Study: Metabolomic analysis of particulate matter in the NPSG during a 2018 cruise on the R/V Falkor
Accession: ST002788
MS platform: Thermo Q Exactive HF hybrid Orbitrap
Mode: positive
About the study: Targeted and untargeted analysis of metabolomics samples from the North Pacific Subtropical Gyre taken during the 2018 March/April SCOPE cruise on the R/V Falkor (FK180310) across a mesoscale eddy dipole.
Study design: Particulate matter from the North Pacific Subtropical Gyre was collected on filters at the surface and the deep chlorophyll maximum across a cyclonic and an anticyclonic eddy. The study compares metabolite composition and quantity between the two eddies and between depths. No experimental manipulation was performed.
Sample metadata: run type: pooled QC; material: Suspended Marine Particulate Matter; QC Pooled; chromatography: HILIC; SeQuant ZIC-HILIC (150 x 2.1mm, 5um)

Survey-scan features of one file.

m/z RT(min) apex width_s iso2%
64.017 13.55 3.8e5 4 -
140.082 13.55 3.8e5 9 -
179.010 13.55 3.7e5 4 -
85.077 13.55 3.7e5 4 -
235.951 13.55 3.1e5 4 -
122.072 13.55 2.9e5 8 -
126.066 13.55 2.8e5 4 -
95.061 13.55 2.7e5 10 -
338.924 13.55 2.2e5 4 -
166.098 13.55 1.7e5 8 -
299.931 13.55 1.3e5 8 -
297.898 13.55 1.3e5 23 -
355.888 13.55 1.1e5 6 -
135.117 13.55 7.9e4 25 -
128.071 13.55 6.5e4 20 -
255.123 13.57 1.1e5 102 -
211.097 13.57 8.4e4 191 -
364.962 13.57 8.0e4 51 -
141.139 13.57 7.3e4 79 -
299.149 13.57 6.4e4 49 -
154.086 13.58 1.0e5 352 -
365.958 13.58 8.1e4 44 -
205.001 13.58 8.0e4 57 -
340.945 13.58 7.7e4 33 -
228.123 13.58 6.8e4 132 -
192.102 13.58 5.7e4 14 -
187.144 13.58 5.6e4 13 -
384.935 13.60 3.9e5 42 -
227.128 13.60 3.8e5 220 -
223.977 13.60 3.7e5 63 -
124.076 13.60 2.6e5 459 -
386.931 13.60 1.5e5 60 -
379.938 13.60 1.4e5 57 -
111.044 13.60 1.2e5 457 -
213.112 13.60 1.2e5 366 -
257.139 13.60 1.2e5 187 -
253.144 13.60 1.1e5 356 -
169.134 13.60 8.3e4 185 -
196.097 13.60 6.1e4 75 -
154.123 13.62 5.9e4 265 -
219.978 13.62 5.3e4 9 -
225.149 13.62 5.2e4 128 -
75.100 13.63 1.9e5 255 -
115.557 13.63 7.0e4 17 -
283.283 13.65 7.1e4 72 -
223.023 13.65 5.6e4 25 -
179.143 13.65 5.6e4 7 -
137.060 13.65 5.3e4 14 -
89.072 13.66 3.7e5 4 -
102.067 13.66 3.3e5 5 -
113.071 13.66 3.1e5 4 -
85.077 13.66 2.6e5 4 -
131.082 13.66 2.6e5 7 -
240.957 13.66 2.6e5 4 -
140.082 13.66 2.4e5 4 -
266.007 13.66 1.1e5 44 -
442.884 13.66 9.0e4 17 -
194.085 13.66 8.8e4 73 -
241.107 13.66 7.2e4 39 -
165.114 13.66 6.2e4 4 -
96.045 13.68 8.1e4 60 -
98.069 13.68 5.8e4 8 -
121.102 13.69 3.3e5 506 -
239.128 13.69 1.1e5 368 -
349.969 13.69 9.1e4 44 -
400.912 13.69 8.7e4 45 -
302.160 13.69 7.1e4 198 -
135.117 13.69 6.8e4 152 -
322.935 13.69 6.2e4 20 -
228.131 13.69 6.0e4 18 -
94.547 13.71 3.8e5 18 -
363.961 13.71 2.3e5 58 -
195.138 13.71 1.5e5 348 -
237.149 13.71 9.3e4 290 -
223.133 13.71 9.0e4 298 -
196.133 13.71 5.9e4 122 -
177.091 13.71 5.7e4 128 -
251.128 13.71 5.3e4 31 -
95.546 13.71 4.6e4 8 -
142.939 13.72 4.0e5 4 -
130.050 13.72 5.7e4 12 -
207.102 13.72 4.9e4 5 -
286.967 13.75 7.0e4 34 -
147.117 13.75 6.4e4 40 -
224.128 13.75 6.1e4 30 -
183.102 13.77 3.7e5 510 -
171.102 13.77 2.3e5 554 -
127.076 13.77 1.8e5 328 -
199.097 13.77 1.5e5 252 -
243.123 13.77 1.3e5 133 -
185.081 13.77 1.1e5 350 -
283.154 13.77 9.6e4 140 -
81.071 13.77 8.9e4 423 -
207.073 13.77 8.5e4 46 -
320.171 13.77 7.0e4 109 -
311.186 13.77 6.8e4 59 -
163.112 13.77 6.7e4 135 -
341.196 13.77 6.5e4 42 -
251.164 13.77 5.5e4 15 -
209.154 13.77 5.3e4 46 -
310.311 13.77 4.5e4 10 -
140.107 13.77 4.4e4 21 -
225.112 13.78 1.5e5 186 -
229.144 13.78 1.1e5 442 -
95.050 13.78 9.9e4 16 -
350.965 13.78 9.1e4 47 -
473.959 13.78 9.1e4 26 -
301.165 13.78 8.7e4 39 -
172.133 13.78 7.7e4 391 -
163.076 13.78 6.8e4 239 -
277.200 13.78 5.3e4 7 -
138.055 13.78 4.9e4 20 -
279.159 13.78 4.6e4 12 -
418.244 13.78 4.5e4 48 -
299.981 13.80 2.6e5 49 -
165.091 13.80 1.8e5 465 -
304.978 13.80 1.0e5 46 -
276.181 13.80 8.9e4 307 -
197.154 13.80 7.0e4 270 -
178.123 13.80 6.2e4 254 -
316.176 13.80 6.0e4 135 -
99.045 13.81 2.6e5 546 -
112.076 13.81 2.4e5 392 -
141.007 13.81 2.1e5 135 -
269.035 13.81 1.8e5 223 -
292.176 13.81 1.4e5 278 -
201.112 13.81 1.0e5 327 -
260.988 13.81 9.3e4 51 -
177.128 13.81 8.6e4 264 -
313.144 13.81 6.3e4 253 -
182.045 13.81 5.5e4 21 -
85.065 13.81 5.4e4 24 -
113.097 13.81 4.8e4 6 -
139.075 13.83 3.5e5 546 -
115.076 13.83 3.1e5 568 -
348.968 13.83 2.9e5 45 -
242.977 13.83 2.3e5 37 -
197.117 13.83 1.5e5 527 -
274.165 13.83 1.2e5 130 -
151.112 13.83 1.1e5 490 -
187.097 13.83 8.2e4 301 -
226.180 13.83 7.6e4 133 -
161.096 13.83 7.0e4 71 -
121.065 13.83 6.9e4 110 -
184.181 13.83 6.7e4 46 -
172.097 13.83 6.1e4 114 -
165.128 13.83 6.1e4 18 -
245.139 13.83 5.8e4 36 -
179.143 13.83 5.7e4 38 -
315.181 13.83 5.3e4 9 -
246.134 13.83 5.3e4 216 -
137.060 13.83 4.9e4 20 -
106.066 13.83 4.7e4 12 -
390.212 13.83 4.3e4 5 -
109.102 13.84 3.5e5 602 -
109.065 13.84 3.3e5 567 -
141.091 13.84 2.1e5 515 -
170.118 13.84 1.9e5 504 -
258.955 13.84 1.8e5 34 -
286.001 13.84 1.5e5 47 -
241.144 13.84 1.5e5 323 -
157.086 13.84 1.3e5 465 -
264.144 13.84 8.4e4 46 -
198.149 13.84 7.1e4 175 -
241.155 13.84 5.3e4 148 -
390.249 13.84 4.7e4 20 -
394.244 13.84 4.7e4 18 -
94.546 13.86 3.3e5 23 -
276.196 13.86 2.3e5 371 -
258.134 13.86 7.6e4 140 -
151.148 13.86 5.5e4 40 -
214.144 13.86 5.4e4 19 -
227.212 13.86 4.9e4 45 -
173.081 13.86 4.8e4 20 -
292.139 13.86 4.8e4 20 -
143.070 13.86 4.3e4 16 -
184.030 13.87 3.1e5 155 -
327.994 13.87 1.0e5 37 -
346.223 13.87 8.6e4 156 -
290.196 13.87 7.7e4 287 -
273.133 13.87 6.2e4 119 -
209.048 13.87 6.0e4 17 -
297.049 13.87 5.4e4 102 -
192.102 13.87 4.5e4 6 -
133.101 13.89 7.3e4 113 -
360.238 13.89 4.9e4 11 -
153.091 13.90 2.6e5 546 -
95.049 13.90 8.4e4 6 -
250.129 13.90 7.0e4 188 -
244.975 13.90 6.7e4 39 -
149.060 13.90 6.1e4 100 -
253.180 13.90 6.0e4 16 -
191.107 13.90 5.1e4 19 -
243.978 13.92 6.5e4 34 -
187.144 13.92 5.8e4 84 -
160.097 13.92 4.5e4 9 -
123.117 13.93 1.6e5 545 -
129.091 13.93 7.5e4 283 -
334.223 13.93 6.6e4 195 -
199.133 13.93 5.7e4 261 -
442.884 13.93 5.3e4 20 -
290.269 13.95 5.3e4 21 -
143.004 13.96 9.6e4 131 -
207.138 13.96 5.2e4 26 -
112.084 13.96 5.2e4 38 -
115.557 14.02 6.4e4 59 -
382.244 14.02 5.4e4 249 -
360.202 14.04 4.6e4 11 -
390.212 14.04 4.5e4 6 -
224.037 14.04 4.5e4 10 -
94.547 14.07 3.0e5 21 -
231.123 14.07 4.3e4 21 -
174.113 14.09 7.7e4 207 -
298.947 14.10 5.3e4 13 -
344.916 14.10 4.6e4 13 -
406.244 14.12 6.1e4 168 -
420.260 14.12 6.0e4 116 -
138.028 14.13 1.4e5 371 -
183.138 14.13 5.2e4 245 -
341.994 14.13 5.1e4 7 -
284.967 14.13 4.3e4 7 -
282.970 14.15 1.6e5 56 -
198.009 14.16 1.7e5 268 -
195.025 14.16 1.2e5 44 -
95.049 14.16 7.5e4 10 -
95.546 14.16 4.5e4 19 -
189.160 14.18 8.8e4 25 -
338.218 14.18 4.4e4 10 -
160.097 14.18 4.4e4 21 -
94.546 14.19 2.9e5 11 -
223.945 14.19 2.8e5 4 -
120.973 14.19 2.6e5 4 -
62.983 14.19 2.4e5 5 -
126.103 14.19 2.3e5 3 -
142.939 14.19 2.1e5 4 -
140.082 14.19 2.1e5 4 -
113.071 14.19 2.0e5 5 -
103.087 14.19 1.8e5 4 -
138.103 14.19 8.7e4 6 -
138.066 14.19 8.1e4 7 -
165.114 14.19 6.0e4 110 -
139.087 14.19 5.6e4 11 -
228.160 14.19 4.9e4 20 -
101.108 14.19 4.8e4 8 -
241.943 14.19 4.5e4 18 -
183.113 14.19 4.4e4 12 -
253.180 14.21 5.3e4 22 -
179.054 14.22 1.1e5 243 -
266.160 14.27 4.9e4 79 -
228.131 14.27 4.5e4 6 -
350.181 14.27 4.5e4 11 -
390.212 14.27 4.5e4 91 -
272.186 14.28 4.8e4 16 -
325.202 14.30 4.5e4 20 -
165.128 14.30 4.4e4 22 -
290.269 14.30 4.4e4 38 -
191.107 14.30 4.4e4 47 -
332.171 14.30 4.3e4 6 -
95.050 14.31 7.8e4 14 -
94.546 14.33 3.0e5 13 -
229.107 14.34 5.0e4 201 -
153.128 14.34 4.9e4 50 -
167.071 14.34 4.7e4 6 -
335.189 14.34 4.6e4 9 -
108.081 14.36 6.8e4 299 -
127.112 14.36 4.8e4 11 -
126.103 14.42 3.4e5 8 -
101.071 14.42 3.3e5 4 -
223.945 14.42 2.9e5 5 -
103.087 14.42 2.7e5 4 -
113.071 14.42 2.3e5 4 -
89.072 14.42 2.1e5 4 -
102.067 14.42 1.9e5 5 -
140.082 14.42 1.8e5 4 -
85.077 14.42 1.6e5 4 -
131.082 14.42 1.5e5 6 -
272.970 14.42 1.3e5 4 -
117.103 14.42 1.1e5 6 -
152.082 14.42 1.0e5 8 -
138.066 14.42 9.0e4 4 -
225.980 14.42 8.7e4 13 -
133.097 14.42 5.7e4 18 -
139.087 14.42 5.4e4 11 -
298.947 14.42 5.2e4 20 -
179.997 14.42 4.8e4 7 -
228.160 14.44 4.8e4 80 -
251.164 14.44 4.7e4 28 -
275.149 14.44 4.5e4 11 -
243.207 14.44 4.5e4 15 -
315.181 14.44 4.4e4 44 -
222.149 14.44 4.4e4 46 -
214.144 14.45 5.7e4 216 -
251.128 14.45 4.9e4 15 -
138.055 14.45 4.8e4 48 -
218.139 14.47 7.9e4 164 -
95.049 14.47 7.3e4 6 -
185.026 14.47 5.8e4 54 -
140.107 14.47 4.6e4 41 -
113.097 14.47 4.6e4 30 -
183.078 14.48 4.9e4 29 -
262.035 14.48 4.6e4 10 -
224.037 14.48 4.6e4 23 -
297.170 14.48 4.4e4 6 -
473.964 14.48 4.4e4 21 -
94.546 14.50 2.9e5 18 -
320.207 14.50 1.5e5 265 -
364.197 14.50 6.3e4 98 -
285.030 14.50 5.0e4 18 -
184.075 14.50 4.8e4 71 -
240.957 14.54 6.4e4 10 -
112.084 14.54 5.2e4 47 -
286.165 14.54 4.4e4 22 -
136.087 14.54 4.4e4 9 -
94.546 14.56 3.0e5 13 -
95.546 14.56 5.6e4 35 -
95.050 14.62 8.3e4 11 -
85.065 14.62 5.8e4 184 -
261.134 14.62 4.8e4 26 -
143.030 14.64 4.3e4 13 -
94.546 14.68 3.2e5 16 -
408.223 14.68 6.9e4 100 -
292.139 14.68 4.5e4 25 -
184.057 14.70 5.1e4 55 -
280.176 14.70 4.6e4 39 -
167.071 14.70 4.5e4 10 -
149.133 14.70 4.5e4 13 -
364.233 14.71 1.1e5 287 -
332.207 14.71 7.8e4 127 -
131.070 14.71 6.6e4 184 -
83.050 14.71 4.6e4 32 -
380.228 14.73 1.2e5 308 -
408.259 14.73 5.1e4 16 -
106.066 14.73 5.0e4 7 -
165.128 14.73 4.7e4 179 -
297.170 14.73 4.6e4 21 -
350.181 14.74 4.6e4 93 -
63.064 14.76 1.1e5 379 -
341.196 14.76 5.2e4 69 -
338.218 14.76 5.1e4 21 -
207.102 14.76 4.4e4 16 -
128.954 14.77 3.1e5 4 -
142.123 14.77 5.3e4 53 -
272.150 14.77 4.6e4 78 -
352.197 14.79 5.6e4 82 -
140.997 14.79 4.7e4 28 -
143.070 14.80 4.9e4 31 -
350.218 14.82 1.0e5 282 -
231.123 14.82 5.1e4 69 -
251.128 14.82 5.0e4 98 -
190.957 14.82 4.9e4 13 -
231.116 14.82 4.8e4 31 -
352.233 14.85 6.4e4 244 -
436.255 14.85 5.7e4 89 -
264.181 14.85 4.4e4 26 -
173.081 14.85 4.4e4 55 -
215.164 14.86 1.0e5 111 -
217.107 14.86 9.4e4 511 -
95.049 14.86 6.7e4 7 -
360.202 14.86 5.9e4 32 -
313.165 14.86 5.2e4 17 -
121.966 14.86 4.6e4 25 -
224.037 14.86 4.4e4 31 -
119.069 14.86 4.3e4 35 -
130.098 14.88 2.1e5 4 -
102.067 14.88 1.7e5 6 -
103.087 14.88 1.7e5 5 -
89.072 14.88 1.7e5 4 -
136.087 14.88 7.1e4 8 -
101.108 14.88 4.8e4 11 -
179.997 14.88 4.4e4 5 -
360.238 14.89 5.4e4 62 -
243.207 14.89 4.5e4 25 -
183.078 14.91 4.5e4 8 -
94.546 14.92 3.3e5 19 -
306.155 14.92 6.1e4 223 -
151.148 14.96 6.3e4 172 -
378.249 14.96 4.6e4 7 -
285.030 14.96 4.5e4 19 -
259.118 15.00 4.4e4 19 -
278.212 15.02 4.7e4 53 -
149.133 15.02 4.3e4 29 -
346.186 15.03 4.3e4 15 -
391.285 15.08 5.7e4 130 -
183.036 15.08 5.2e4 23 -
95.546 15.09 4.7e4 25 -
192.102 15.09 4.7e4 117 -
261.134 15.09 4.6e4 23 -
104.071 15.11 3.1e5 386 -
95.050 15.11 7.5e4 19 -
179.143 15.11 4.7e4 40 -
290.269 15.12 5.1e4 66 -
130.098 15.12 5.0e4 11 -
223.097 15.12 4.7e4 33 -
94.546 15.17 2.8e5 21 -
146.081 15.17 8.3e4 284 -
304.212 15.20 4.4e4 23 -
224.128 15.24 6.2e4 69 -
253.180 15.24 4.9e4 26 -
352.981 15.27 5.5e4 42 -
332.171 15.29 4.9e4 109 -
